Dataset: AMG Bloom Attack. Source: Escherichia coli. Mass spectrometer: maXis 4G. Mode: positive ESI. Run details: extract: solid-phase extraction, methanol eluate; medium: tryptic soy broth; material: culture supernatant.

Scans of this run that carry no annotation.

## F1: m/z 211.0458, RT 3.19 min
86.0553,17 | 98.0141,10 | 111.0359,1 | 114.0374,2 | 127.0291,1 | 138.0643,5 | 153.9817,1 | 155.0815,3 | 155.9772,1 | 183.0608,8 | 192.1498,1 | 195.0288,2 | 208.0009,1 | 211.0453,100

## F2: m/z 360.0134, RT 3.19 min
102.9915,19 | 154.9997,12 | 156.0066,22 | 168.0019,23 | 179.9984,14 | 213.9829,11 | 258.0346,15 | 270.0243,35 | 282.0167,31 | 300.0187,44 | 301.0212,10 | 314.0247,15 | 358.0835,34 | 360.0132,100

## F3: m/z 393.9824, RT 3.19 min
102.9885,24 | 106.9989,21 | 154.9966,22 | 156.0072,21 | 168.0035,30 | 291.9960,31 | 303.9914,51 | 304.9953,20 | 315.9871,46 | 330.0004,29 | 333.9896,76 | 334.9957,28 | 392.0540,35 | 393.9810,100

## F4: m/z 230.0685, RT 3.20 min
86.0553,65 | 87.0584,1 | 99.0337,19 | 100.0425,1 | 132.0400,100 | 133.0426,5 | 137.0706,2 | 142.9968,1 | 178.0506,1 | 181.0148,9 | 184.0816,7 | 211.9979,1 | 214.9622,1 | 230.0688,3

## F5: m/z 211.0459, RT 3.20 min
86.0552,26 | 97.0574,2 | 98.0113,8 | 114.0386,6 | 133.0379,1 | 138.0649,7 | 154.0023,5 | 155.0041,3 | 164.0301,3 | 182.0256,2 | 183.0631,3 | 185.0703,2 | 193.0691,2 | 211.0462,100

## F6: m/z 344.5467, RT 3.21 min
84.0025,13 | 116.0123,9 | 129.9886,15 | 137.0423,7 | 147.0081,31 | 153.0304,49 | 193.0827,23 | 209.0501,18 | 221.0602,67 | 222.0657,8 | 226.9968,22 | 244.0143,20 | 249.0454,100 | 250.0486,17

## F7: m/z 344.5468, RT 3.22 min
147.0091,35 | 151.0512,22 | 153.0324,27 | 171.0118,11 | 193.0801,36 | 194.0832,12 | 209.0477,37 | 221.0631,69 | 226.9991,37 | 234.0392,13 | 240.0130,11 | 244.0105,24 | 249.0430,100 | 250.0494,34

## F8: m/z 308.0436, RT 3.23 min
118.9928,7 | 122.9866,10 | 127.0548,6 | 136.0118,100 | 137.0142,5 | 146.9769,6 | 164.9786,39 | 165.9804,4 | 181.9967,88 | 182.9994,13 | 192.0490,7 | 193.0483,3 | 262.0578,3 | 262.9913,3

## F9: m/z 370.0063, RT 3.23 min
86.0536,5 | 130.0068,9 | 157.9859,6 | 158.0091,7 | 168.9967,7 | 179.9987,10 | 181.0003,5 | 197.0161,11 | 206.9966,7 | 224.9974,52 | 226.0044,9 | 252.9810,16 | 351.9999,6 | 370.0056,100

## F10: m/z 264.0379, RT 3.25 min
93.0315,1 | 99.0325,6 | 100.0378,1 | 103.0060,3 | 119.9928,1 | 120.0246,100 | 121.0274,10 | 130.9883,3 | 148.9894,3 | 149.9946,2 | 166.0092,80 | 167.0123,11 | 218.0506,2 | 223.0523,1

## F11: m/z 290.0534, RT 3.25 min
110.0173,4 | 116.0148,6 | 130.9965,3 | 148.0183,3 | 164.0054,4 | 167.9747,9 | 203.9820,7 | 204.0151,3 | 204.9925,5 | 205.9966,4 | 247.0179,9 | 248.0244,43 | 288.0385,8 | 290.0523,100

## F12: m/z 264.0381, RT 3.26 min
99.0347,5 | 103.0065,3 | 120.0247,88 | 121.0266,9 | 130.0057,2 | 130.9882,2 | 148.9915,3 | 166.0092,100 | 167.0113,12 | 218.0486,3

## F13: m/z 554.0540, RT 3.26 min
86.0560,19 | 101.0240,11 | 120.0248,11 | 154.0513,28 | 167.0411,7 | 182.0332,7 | 215.0389,7 | 245.0012,100 | 246.0049,13 | 253.0748,9 | 281.0575,16 | 342.0231,14 | 455.0560,18 | 535.0683,7

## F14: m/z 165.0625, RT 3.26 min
82.0263,61 | 93.0275,5 | 95.0250,7 | 95.0417,6 | 96.0366,47 | 111.0648,52 | 120.0227,19 | 122.0296,5 | 138.0035,13 | 138.0651,100 | 139.0627,11 | 148.0074,6 | 161.9292,6 | 165.0640,9

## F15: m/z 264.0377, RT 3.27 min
99.0329,11 | 120.0250,81 | 121.0249,3 | 130.0083,3 | 148.9918,5 | 166.0103,100 | 167.0130,11 | 187.9840,3 | 219.0503,4 | 221.0144,3 | 235.0335,10 | 241.0152,8 | 261.9809,3 | 264.0398,5

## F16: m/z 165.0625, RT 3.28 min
79.0186,15 | 82.0278,44 | 95.0146,14 | 96.0352,96 | 110.0540,14 | 111.0643,100 | 120.0270,87 | 123.0349,22 | 128.9986,15 | 134.0244,14 | 138.0641,85 | 139.0604,20 | 148.0039,25 | 152.9869,15

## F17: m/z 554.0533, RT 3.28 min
84.0043,14 | 86.0560,32 | 101.0238,9 | 120.0249,33 | 144.0133,10 | 154.0510,43 | 217.0388,10 | 229.0497,10 | 245.0007,100 | 246.0042,12 | 253.0751,10 | 342.0258,19 | 360.0291,10 | 456.0617,9

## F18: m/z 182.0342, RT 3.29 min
80.0114,29 | 82.0256,4 | 84.9188,4 | 94.0206,11 | 121.0188,5 | 122.9873,4 | 132.0048,4 | 136.0485,35 | 137.0260,5 | 153.0674,15 | 155.0536,5 | 163.0112,5 | 163.9933,7 | 182.0327,100

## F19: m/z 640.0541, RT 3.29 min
116.0169,15 | 154.0514,15 | 183.0643,39 | 191.9894,62 | 211.0467,61 | 219.9707,53 | 287.0195,100 | 288.0221,17 | 315.0014,52 | 326.0586,94 | 327.0603,18 | 360.0255,43 | 412.0102,55 | 525.0428,17

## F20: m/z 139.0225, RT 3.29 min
80.9757,3 | 94.0203,3 | 95.0143,4 | 95.9948,3 | 107.9949,5 | 108.0180,12 | 109.0213,11 | 110.0270,7 | 121.0198,51 | 139.0214,100

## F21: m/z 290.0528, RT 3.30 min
86.0562,5 | 106.9977,6 | 110.0190,18 | 116.0170,22 | 117.0205,5 | 143.9744,11 | 144.9856,7 | 178.0496,7 | 194.0399,5 | 206.0369,7 | 218.9982,5 | 234.0151,42 | 262.0717,6 | 290.0530,100

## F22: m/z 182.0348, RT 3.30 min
80.0119,13 | 86.0561,5 | 94.0232,8 | 99.9019,7 | 123.0361,4 | 127.0722,5 | 133.0252,5 | 136.0518,38 | 137.0521,8 | 153.0695,15 | 155.0464,15 | 159.9179,5 | 163.9983,7 | 182.0320,100

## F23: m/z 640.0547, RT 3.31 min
154.0511,31 | 173.9865,15 | 183.0652,36 | 191.9877,71 | 201.9680,15 | 211.0482,49 | 219.9713,47 | 263.0197,24 | 287.0192,100 | 288.0217,17 | 314.9994,47 | 326.0590,59 | 360.0273,58 | 412.0097,59

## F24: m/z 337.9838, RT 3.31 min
130.0045,19 | 143.9767,9 | 145.9933,8 | 170.9867,10 | 178.0403,8 | 246.0173,16 | 258.9781,9 | 259.9904,22 | 273.9975,47 | 292.0011,7 | 319.9815,100 | 320.9842,24 | 321.9857,12 | 337.9870,18

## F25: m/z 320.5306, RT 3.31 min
86.0571,19 | 116.0164,74 | 117.0188,9 | 146.0045,7 | 154.0494,7 | 173.9854,8 | 183.0652,16 | 191.9883,58 | 219.9667,34 | 220.9727,7 | 287.0182,100 | 288.0186,14 | 314.9991,72 | 315.9882,9

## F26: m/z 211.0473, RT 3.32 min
86.0567,12 | 87.0593,1 | 98.0134,7 | 114.0387,2 | 124.0171,1 | 138.0626,3 | 154.0052,1 | 155.0828,2 | 168.9982,2 | 170.0012,1 | 183.0647,5 | 184.0686,2 | 192.9878,4 | 211.0473,100

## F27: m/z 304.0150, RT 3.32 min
105.0219,9 | 143.0070,12 | 153.0319,8 | 156.0132,13 | 170.9915,13 | 174.0110,11 | 188.0557,18 | 209.0679,11 | 229.9758,100 | 230.9789,13 | 258.0250,11 | 286.0153,46 | 287.0208,9 | 304.0130,33

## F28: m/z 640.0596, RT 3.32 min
116.0170,24 | 154.0517,37 | 183.0654,30 | 191.9890,49 | 211.0483,47 | 219.9702,39 | 263.0181,19 | 281.0604,22 | 287.0196,73 | 315.0013,37 | 326.0573,55 | 360.0284,100 | 361.0304,29 | 412.0096,42

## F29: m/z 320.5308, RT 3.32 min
86.0570,37 | 116.0165,75 | 119.0062,27 | 130.0041,19 | 138.0313,19 | 173.9853,42 | 191.9873,79 | 192.9938,18 | 203.9601,16 | 208.0083,19 | 244.9919,22 | 247.0140,15 | 287.0211,100 | 315.0045,41

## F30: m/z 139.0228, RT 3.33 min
82.0271,3 | 94.0205,3 | 96.0257,3 | 97.0355,2 | 108.0214,3 | 109.0247,18 | 111.0079,3 | 112.0237,3 | 121.0195,26 | 122.0032,6 | 122.0195,4 | 139.0235,100

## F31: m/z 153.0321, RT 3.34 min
85.0366,7 | 97.9232,6 | 98.0463,2 | 107.0075,6 | 121.0157,4 | 122.0291,4 | 123.0354,37 | 123.9238,4 | 124.0347,10 | 125.0595,3 | 134.0166,3 | 135.0301,43 | 138.9570,6 | 153.0321,100

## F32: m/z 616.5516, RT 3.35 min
101.0227,16 | 180.0188,75 | 181.0229,14 | 182.0347,18 | 199.0168,17 | 223.0832,17 | 226.9970,27 | 251.0627,55 | 252.0621,11 | 279.0419,100 | 280.0481,11 | 307.0287,26 | 344.0277,50 | 404.0303,18

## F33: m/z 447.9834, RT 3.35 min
130.0054,28 | 144.0152,26 | 168.0017,22 | 168.9990,33 | 187.9854,67 | 207.0219,28 | 214.9819,53 | 216.0019,28 | 220.9891,28 | 298.9886,27 | 374.0202,22 | 402.0000,29 | 420.0037,52 | 447.9838,100

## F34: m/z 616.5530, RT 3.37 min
120.0233,31 | 180.0218,100 | 182.0358,22 | 199.0136,29 | 221.0290,32 | 226.9984,59 | 229.0491,57 | 245.0001,28 | 251.0609,80 | 279.0443,60 | 307.0298,43 | 344.0233,96 | 345.0272,31 | 404.0357,22

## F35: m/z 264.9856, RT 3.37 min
117.0383,5 | 129.9662,5 | 143.9788,7 | 153.0318,15 | 219.0478,7 | 220.0151,5 | 221.0140,4 | 221.0537,6 | 223.0787,21 | 224.0267,8 | 224.9450,5 | 241.0037,7 | 263.1299,6 | 264.9836,100

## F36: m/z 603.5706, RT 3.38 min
86.0567,16 | 120.0259,26 | 136.0140,38 | 154.0529,48 | 182.0357,20 | 217.0365,18 | 226.9984,31 | 230.0102,61 | 281.0586,28 | 342.0271,22 | 344.0270,100 | 455.0605,19 | 583.0614,48 | 584.0638,18

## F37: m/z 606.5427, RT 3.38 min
120.0258,27 | 136.0140,50 | 154.0530,61 | 182.0355,26 | 199.0163,23 | 217.0341,23 | 226.9974,30 | 230.0091,99 | 342.0280,21 | 344.0267,100 | 345.0273,20 | 365.0526,28 | 455.0590,24 | 583.0614,54

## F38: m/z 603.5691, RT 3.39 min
86.0566,19 | 120.0261,16 | 136.0136,23 | 154.0526,42 | 182.0345,18 | 199.0155,17 | 226.9998,32 | 230.0103,40 | 281.0605,19 | 342.0282,19 | 344.0271,100 | 455.0577,19 | 583.0620,55 | 584.0610,18

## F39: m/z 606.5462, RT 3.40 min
120.0253,22 | 136.0127,37 | 154.0519,64 | 182.0337,17 | 217.0352,18 | 227.0003,38 | 230.0103,63 | 253.0759,15 | 281.0602,15 | 342.0257,21 | 344.0247,100 | 345.0285,17 | 583.0576,44 | 584.0624,18

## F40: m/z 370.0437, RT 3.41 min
86.0570,9 | 159.9781,14 | 177.9812,63 | 178.9822,6 | 183.0658,10 | 187.9616,9 | 204.9794,6 | 205.9633,50 | 211.0473,6 | 229.0509,55 | 273.0118,100 | 274.0106,11 | 300.9934,56 | 301.9934,9

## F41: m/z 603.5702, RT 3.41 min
101.0242,18 | 136.0132,21 | 154.0522,32 | 182.0365,16 | 199.0172,15 | 217.0341,25 | 227.0010,40 | 230.0096,53 | 253.0769,18 | 342.0265,20 | 344.0262,100 | 345.0299,31 | 455.0624,25 | 583.0598,54

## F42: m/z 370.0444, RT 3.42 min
86.0561,11 | 132.0425,4 | 159.9777,9 | 177.9811,45 | 183.0669,15 | 187.9610,6 | 205.9627,29 | 211.0484,11 | 229.0516,82 | 230.0542,9 | 273.0109,100 | 274.0125,17 | 300.9941,67 | 301.9957,15

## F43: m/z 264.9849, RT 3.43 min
87.0598,15 | 91.0146,7 | 110.0192,10 | 164.0283,12 | 170.9552,8 | 191.9449,8 | 192.0066,8 | 196.0422,8 | 200.9195,11 | 207.9931,7 | 211.0518,18 | 219.9534,8 | 241.0078,11 | 264.9879,100

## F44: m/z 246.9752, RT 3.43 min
117.0092,4 | 129.9693,6 | 129.9840,3 | 130.9705,4 | 144.9882,4 | 158.9869,6 | 165.0005,9 | 176.9831,3 | 189.9635,4 | 217.9829,5 | 218.9922,15 | 219.0616,3 | 229.9310,4 | 246.9753,100

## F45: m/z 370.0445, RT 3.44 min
86.0572,21 | 132.0414,8 | 159.9782,11 | 177.9802,36 | 178.9863,6 | 183.0662,19 | 187.9581,7 | 205.9632,37 | 211.0482,8 | 229.0518,68 | 273.0122,100 | 274.0161,20 | 300.9948,88 | 301.9948,15

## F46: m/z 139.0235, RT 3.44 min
93.0298,2 | 96.0370,2 | 96.8958,1 | 98.9308,2 | 107.0132,3 | 108.0206,2 | 109.0270,15 | 110.0275,3 | 121.0203,28 | 131.8890,2 | 139.0238,100

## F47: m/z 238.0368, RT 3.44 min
91.0122,7 | 94.0200,6 | 109.0130,6 | 109.0572,8 | 136.0486,15 | 148.0096,23 | 163.0105,5 | 169.8758,8 | 178.0424,53 | 179.0417,8 | 191.9826,6 | 211.9696,6 | 229.9633,5 | 238.0356,100

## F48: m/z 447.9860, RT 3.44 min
130.0037,34 | 144.0137,60 | 145.9925,70 | 156.0081,21 | 157.0151,28 | 168.0043,39 | 187.9829,100 | 229.0492,25 | 274.0143,21 | 307.0048,22 | 319.0036,49 | 331.0143,24 | 335.9503,26 | 447.9866,76

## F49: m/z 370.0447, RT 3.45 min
86.0596,22 | 116.0207,11 | 177.9798,50 | 183.0669,27 | 205.9622,34 | 211.0503,23 | 229.0522,100 | 230.0537,15 | 269.0169,12 | 273.0104,97 | 274.0130,12 | 300.9925,96 | 301.9956,11 | 357.9822,9

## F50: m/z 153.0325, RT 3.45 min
93.0363,9 | 108.0174,8 | 113.9109,7 | 122.0311,7 | 123.0367,66 | 125.9974,6 | 126.0347,7 | 132.8979,4 | 135.0267,22 | 136.0334,16 | 153.0332,100

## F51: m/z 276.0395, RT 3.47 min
104.0050,22 | 120.0151,8 | 127.0515,23 | 132.9765,23 | 144.0153,16 | 149.9910,100 | 160.9984,7 | 174.0191,8 | 228.0594,25 | 233.0371,8 | 243.0264,7 | 274.1489,16 | 274.1802,8 | 276.0360,7

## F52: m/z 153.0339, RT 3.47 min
84.0033,7 | 97.0064,6 | 107.0116,6 | 109.9638,8 | 110.0123,8 | 111.8873,7 | 115.9422,7 | 122.0233,7 | 123.0352,53 | 133.9503,13 | 135.0305,42 | 136.0337,8 | 153.0323,100

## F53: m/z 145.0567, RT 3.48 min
83.0096,9 | 84.0121,3 | 87.0041,3 | 89.0184,56 | 97.0568,3 | 103.0290,25 | 109.0518,4 | 120.9582,3 | 121.0286,4 | 121.9623,7 | 125.0391,3 | 126.9846,4 | 127.9998,3 | 145.0565,100

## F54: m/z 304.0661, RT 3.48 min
148.0168,3 | 176.0047,4 | 177.0094,4 | 190.0355,4 | 203.9878,5 | 204.9927,15 | 205.9953,4 | 208.0522,8 | 247.0215,4 | 248.0232,6 | 261.0301,10 | 262.0302,5 | 276.0846,7 | 304.0664,100

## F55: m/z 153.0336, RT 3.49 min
97.9461,42 | 108.0151,7 | 108.9575,10 | 109.0197,9 | 115.9506,16 | 121.0233,9 | 123.0377,25 | 124.0372,8 | 126.0439,9 | 127.0576,8 | 133.0129,13 | 135.0269,46 | 138.0066,11 | 153.0334,100

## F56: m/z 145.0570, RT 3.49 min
75.0097,4 | 79.0164,5 | 81.0188,4 | 83.0098,4 | 83.0469,5 | 89.0187,47 | 97.0650,3 | 103.0275,19 | 109.0567,4 | 121.0322,8 | 121.9601,4 | 127.9639,5 | 143.0076,4 | 145.0570,100

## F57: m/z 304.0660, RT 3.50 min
127.9963,7 | 160.9410,6 | 175.9986,8 | 190.0312,9 | 203.9903,12 | 204.9898,14 | 218.9843,6 | 230.9876,19 | 231.9938,66 | 242.9838,10 | 248.0293,20 | 259.0080,23 | 260.0093,12 | 304.0663,100

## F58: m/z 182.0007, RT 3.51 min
96.0241,7 | 124.0421,7 | 127.0644,11 | 137.0674,21 | 138.0123,11 | 138.0681,8 | 153.0707,47 | 153.8989,9 | 155.0533,15 | 161.9995,12 | 163.0123,10 | 163.9968,14 | 168.9848,8 | 181.9994,100

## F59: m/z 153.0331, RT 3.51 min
108.9968,15 | 110.0120,7 | 111.0191,9 | 116.9901,7 | 123.0364,24 | 125.0119,7 | 129.0057,9 | 133.9496,14 | 135.0298,31 | 135.0491,7 | 136.0258,6 | 137.9901,9 | 138.0070,19 | 153.0345,100

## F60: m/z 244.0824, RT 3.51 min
79.0190,13 | 107.0368,14 | 118.0346,100 | 120.0278,92 | 121.0303,22 | 127.0576,16 | 132.0453,19 | 152.9945,28 | 154.0058,29 | 189.0220,17 | 197.0399,13 | 211.0018,23 | 221.0031,17 | 226.9958,17

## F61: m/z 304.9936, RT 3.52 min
162.0565,12 | 203.7867,11 | 219.0010,18 | 230.9867,26 | 231.0948,11 | 231.9934,100 | 232.9932,13 | 242.9529,11 | 243.9887,34 | 248.0266,34 | 259.0066,14 | 260.0089,16 | 260.0529,11 | 304.9937,73

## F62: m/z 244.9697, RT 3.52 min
90.9064,2 | 99.0165,2 | 120.0255,8 | 142.0470,2 | 145.0024,2 | 148.9411,2 | 149.0050,2 | 154.0027,3 | 161.0009,3 | 167.9901,2 | 171.9313,3 | 191.9906,2 | 198.9867,2 | 244.9698,100

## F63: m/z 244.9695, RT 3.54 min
86.0567,3 | 103.0067,3 | 116.0129,3 | 120.0284,8 | 132.0443,3 | 132.9649,3 | 143.9973,4 | 152.9959,3 | 154.0058,7 | 155.0056,3 | 181.0122,4 | 187.9904,3 | 200.0259,4 | 244.9712,100

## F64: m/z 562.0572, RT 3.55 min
130.0075,88 | 169.0547,28 | 193.0807,45 | 199.0224,25 | 216.9933,17 | 217.9936,17 | 244.9977,58 | 246.0027,31 | 249.0486,49 | 256.9920,66 | 312.0593,20 | 344.0322,25 | 430.9799,100 | 431.9844,23

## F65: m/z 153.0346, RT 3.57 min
84.0467,7 | 106.0156,8 | 106.9854,5 | 107.0115,4 | 107.9870,5 | 108.0173,13 | 110.0509,4 | 122.0276,12 | 123.0354,42 | 125.0518,4 | 135.0328,17 | 136.0358,7 | 138.0105,5 | 153.0336,100

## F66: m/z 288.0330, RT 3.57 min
86.0572,16 | 110.0229,33 | 116.0227,16 | 129.0112,17 | 130.0068,14 | 131.0212,13 | 143.0142,14 | 158.0276,11 | 172.0366,32 | 186.0066,36 | 200.0160,34 | 242.0482,100 | 243.0498,31 | 251.0368,14

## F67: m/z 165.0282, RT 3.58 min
84.9213,57 | 91.0193,9 | 119.0293,9 | 121.0304,9 | 122.0294,19 | 123.0383,12 | 124.0324,9 | 132.0067,9 | 133.0176,8 | 146.9728,10 | 147.0212,12 | 149.0501,12 | 151.8575,10 | 165.0302,100

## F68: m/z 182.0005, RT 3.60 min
82.0247,9 | 102.0024,9 | 108.9120,10 | 112.0135,8 | 113.0177,13 | 123.0335,10 | 148.9713,10 | 153.0704,28 | 155.0487,14 | 156.0519,9 | 163.9935,22 | 165.0296,14 | 170.0214,9 | 182.0000,100

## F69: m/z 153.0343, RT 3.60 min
92.9914,7 | 95.0064,6 | 111.0046,3 | 120.0243,8 | 122.0060,5 | 122.0283,8 | 123.0392,16 | 124.0341,6 | 135.0234,4 | 135.0403,6 | 138.9804,4 | 139.0219,7 | 148.9760,5 | 153.0363,100

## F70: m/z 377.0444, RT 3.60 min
86.0573,11 | 103.0063,12 | 116.0170,9 | 120.0270,100 | 121.0282,9 | 166.0119,98 | 167.0126,12 | 184.0528,19 | 191.9915,52 | 219.9741,10 | 220.9756,12 | 229.0521,13 | 287.0232,37 | 315.0057,24

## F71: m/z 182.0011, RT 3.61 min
86.0610,9 | 87.0158,9 | 97.0331,17 | 104.0068,9 | 108.8657,10 | 127.0655,15 | 139.0596,10 | 140.0121,13 | 142.9890,10 | 153.0359,14 | 153.0721,25 | 155.0476,21 | 164.0002,22 | 182.0017,100

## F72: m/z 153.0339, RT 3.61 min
80.0073,7 | 106.0178,9 | 107.0079,7 | 117.9755,7 | 119.9645,6 | 122.0308,10 | 123.0381,37 | 135.0288,20 | 136.0192,6 | 141.9549,5 | 149.9692,6 | 153.0354,100

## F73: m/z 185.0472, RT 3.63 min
84.9207,20 | 118.8843,13 | 136.8620,15 | 143.9372,17 | 156.0538,12 | 160.9967,12 | 161.0298,11 | 162.9996,36 | 165.0654,11 | 170.0027,14 | 173.0005,31 | 179.9516,11 | 181.0264,12 | 185.0475,100

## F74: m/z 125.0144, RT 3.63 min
84.9206,49 | 97.0319,16 | 102.9253,15 | 107.9961,12 | 121.0413,5 | 121.0621,10 | 125.0158,100

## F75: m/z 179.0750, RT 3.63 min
89.0145,10 | 117.0308,14 | 120.0224,18 | 123.0350,24 | 133.0165,9 | 135.0332,14 | 136.0383,10 | 144.9990,11 | 149.9632,9 | 150.0252,8 | 152.0580,15 | 168.9815,10 | 175.9503,8 | 179.0738,100

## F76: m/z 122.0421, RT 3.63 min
95.0030,8 | 105.0239,100 | 122.0431,46

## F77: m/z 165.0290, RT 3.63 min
84.0039,11 | 84.9205,10 | 105.0250,16 | 111.9880,17 | 120.0266,20 | 121.0372,13 | 122.0297,28 | 123.0391,14 | 125.0098,11 | 137.0447,10 | 139.0563,20 | 143.9321,17 | 147.0212,13 | 165.0306,100

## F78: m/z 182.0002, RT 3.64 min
99.0306,8 | 111.0421,10 | 113.9053,9 | 135.0280,8 | 140.0128,8 | 153.0724,17 | 154.9940,10 | 156.0539,8 | 158.9964,8 | 159.8987,15 | 160.1127,8 | 163.0157,8 | 164.0014,31 | 182.0021,100

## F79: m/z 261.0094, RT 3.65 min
107.0014,51 | 116.0209,12 | 136.0143,40 | 154.0054,8 | 155.0089,9 | 156.0094,10 | 164.9939,11 | 174.9760,10 | 218.9960,12 | 219.0190,12 | 220.0124,14 | 234.0606,10 | 241.0201,15 | 261.0076,100

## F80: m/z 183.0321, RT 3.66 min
86.0571,34 | 116.9447,20 | 121.0477,17 | 122.0355,29 | 126.9616,25 | 127.0646,18 | 138.0724,18 | 140.0106,19 | 140.0316,17 | 140.9968,17 | 155.0515,36 | 162.9575,22 | 164.0002,68 | 183.0310,100

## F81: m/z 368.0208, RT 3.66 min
86.0588,11 | 110.0214,11 | 116.0154,18 | 118.0347,11 | 126.0555,10 | 184.0192,36 | 185.0210,14 | 195.0302,37 | 211.0513,14 | 223.0124,13 | 250.9942,100 | 305.3762,13 | 338.9484,12 | 343.9519,12

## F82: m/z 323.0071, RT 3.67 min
91.0125,4 | 131.0276,9 | 185.9982,5 | 197.0401,6 | 235.0077,4 | 238.0396,5 | 248.0356,9 | 257.9837,4 | 276.0168,25 | 277.0195,7 | 288.9617,5 | 294.0183,4 | 316.9676,7 | 323.0074,100

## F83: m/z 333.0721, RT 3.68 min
86.0567,3 | 130.0052,3 | 144.0196,3 | 145.0194,3 | 158.0271,3 | 165.9834,3 | 174.0512,47 | 187.0045,6 | 187.9997,3 | 220.0382,100 | 221.0395,15 | 316.9568,3 | 324.0282,3 | 333.0699,9

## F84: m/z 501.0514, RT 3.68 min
91.0163,9 | 116.0222,10 | 118.9971,12 | 120.0249,7 | 136.0153,100 | 137.0187,26 | 144.0186,10 | 155.0123,10 | 229.0534,48 | 245.0214,10 | 286.0576,8 | 383.0683,37 | 384.0582,8 | 399.0228,23

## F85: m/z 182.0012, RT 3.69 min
85.0375,13 | 111.0434,11 | 139.0260,11 | 140.0077,11 | 151.9933,12 | 153.0691,20 | 155.0490,23 | 159.8981,11 | 163.9975,14 | 165.0246,15 | 165.9282,11 | 168.9834,24 | 169.9942,15 | 182.0016,100

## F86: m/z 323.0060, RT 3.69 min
110.0446,3 | 118.8685,3 | 132.0453,4 | 197.9698,2 | 236.0141,3 | 250.9342,3 | 251.0180,5 | 276.0188,11 | 293.0041,3 | 311.9894,3 | 312.0595,3 | 316.9692,4 | 319.8730,3 | 323.0070,100

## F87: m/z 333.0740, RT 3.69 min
98.9413,21 | 117.0023,8 | 174.0502,55 | 187.9874,37 | 199.9077,9 | 212.0137,10 | 220.0343,100 | 221.0474,24 | 225.0087,8 | 234.0553,10 | 285.0287,9 | 295.9893,8 | 298.0444,9 | 331.0750,12

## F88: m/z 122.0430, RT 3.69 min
79.0156,12 | 105.0238,100 | 106.0235,9 | 122.0469,21

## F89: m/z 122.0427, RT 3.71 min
79.0204,8 | 105.0233,100 | 106.0279,19 | 122.0414,6

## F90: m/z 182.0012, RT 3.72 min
123.0393,22 | 126.0336,13 | 127.0687,22 | 128.0130,14 | 133.0169,21 | 137.9983,12 | 153.0426,15 | 153.0723,23 | 154.0622,19 | 155.0512,20 | 156.0695,13 | 164.0154,28 | 165.0336,12 | 182.0011,100

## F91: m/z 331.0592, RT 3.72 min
98.9381,45 | 116.0159,7 | 118.0161,7 | 127.0570,7 | 130.0092,22 | 131.0125,11 | 145.9946,28 | 147.0040,7 | 159.0210,16 | 176.9136,16 | 185.0533,7 | 187.9885,100 | 205.0051,66 | 206.0107,13
